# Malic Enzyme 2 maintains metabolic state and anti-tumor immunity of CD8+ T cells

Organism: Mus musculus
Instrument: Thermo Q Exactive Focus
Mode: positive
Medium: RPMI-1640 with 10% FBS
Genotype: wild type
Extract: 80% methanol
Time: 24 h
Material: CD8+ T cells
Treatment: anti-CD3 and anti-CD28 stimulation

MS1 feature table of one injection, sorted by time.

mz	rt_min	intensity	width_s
892.591	2.49	1.4e6	5
319.190	2.49	1.4e6	7
95.085	2.49	1.4e6	8
181.158	2.49	1.4e6	6
193.158	2.49	1.3e6	6
211.169	2.49	1.2e6	6
227.164	2.49	9.5e5	5
175.148	2.49	9.1e5	6
153.091	2.49	8.9e5	9
245.174	2.49	8.1e5	5
250.177	2.49	7.7e5	5
483.381	2.49	6.8e5	5
776.603	2.49	6.5e5	5
572.358	2.49	6.1e5	8
107.085	2.49	6.0e5	7
127.075	2.49	6.0e5	7
109.101	2.49	5.9e5	7
424.282	2.49	5.7e5	5
431.383	2.49	5.6e5	5
368.315	2.49	5.5e5	5
771.645	2.49	5.4e5	5
392.254	2.49	5.3e5	4
111.080	2.49	5.2e5	7
131.085	2.49	4.9e5	5
170.154	2.49	4.6e5	6
149.132	2.49	4.3e5	5
386.326	2.49	4.3e5	5
229.180	2.49	4.0e5	5
199.193	2.49	4.0e5	5
333.169	2.49	3.9e5	7
147.117	2.49	3.7e5	5
128.107	2.49	3.5e5	5
237.185	2.49	3.4e5	6
272.222	2.49	3.4e5	6
121.101	2.49	3.3e5	6
135.117	2.49	3.1e5	10
169.086	2.49	3.1e5	11
822.624	2.49	3.1e5	6
180.174	2.49	3.1e5	6
121.323	2.49	3.1e5	7
516.331	2.49	3.0e5	6
335.185	2.49	2.8e5	8
294.206	2.49	2.6e5	5
97.065	2.49	2.4e5	6
156.138	2.49	2.3e5	5
187.096	2.49	2.3e5	5
141.091	2.49	2.2e5	5
516.352	2.49	2.1e5	6
79.054	2.49	2.1e5	14
125.579	2.49	2.0e5	5
573.389	2.49	1.9e5	7
97.101	2.49	1.8e5	5
109.065	2.49	1.6e5	19
406.293	2.49	1.6e5	4
201.164	2.49	1.5e5	13
126.091	2.49	1.3e5	8
249.185	2.49	1.2e5	13
184.169	2.49	1.2e5	9
109.622	2.51	6.2e5	5
529.253	2.51	4.9e5	5
192.151	2.51	4.5e5	6
85.065	2.51	3.5e5	8
378.238	2.51	3.1e5	5
255.174	2.51	2.3e5	5
247.133	2.51	2.2e5	4
227.187	2.51	2.2e5	5
187.112	2.51	2.2e5	13
99.080	2.51	1.7e5	19
259.190	2.51	1.6e5	10
618.420	2.51	1.4e5	4
560.378	2.51	1.2e5	5
502.336	2.52	4.8e5	8
354.336	2.52	4.6e5	7
199.188	2.52	4.3e5	6
125.096	2.52	3.8e5	9
401.341	2.52	2.7e5	6
347.315	2.52	2.7e5	5
485.140	2.52	2.2e5	7
303.289	2.52	1.9e5	7
608.223	2.52	1.9e5	10
350.305	2.52	1.8e5	20
604.406	2.52	1.5e5	5
335.294	2.52	1.5e5	5
532.327	2.52	1.4e5	6
502.159	2.52	1.4e5	6
558.378	2.52	1.3e5	6
145.101	2.52	1.3e5	6
606.363	2.52	1.3e5	6
217.158	2.52	1.1e5	4
398.241	2.54	1.5e6	8
434.312	2.54	1.1e6	6
421.317	2.54	9.3e5	8
584.394	2.54	9.0e5	8
592.249	2.54	8.2e5	8
768.538	2.54	6.6e5	4
414.215	2.54	5.5e5	5
445.212	2.54	4.8e5	6
442.367	2.54	3.7e5	4
394.271	2.54	3.3e5	5
648.431	2.54	2.1e5	4
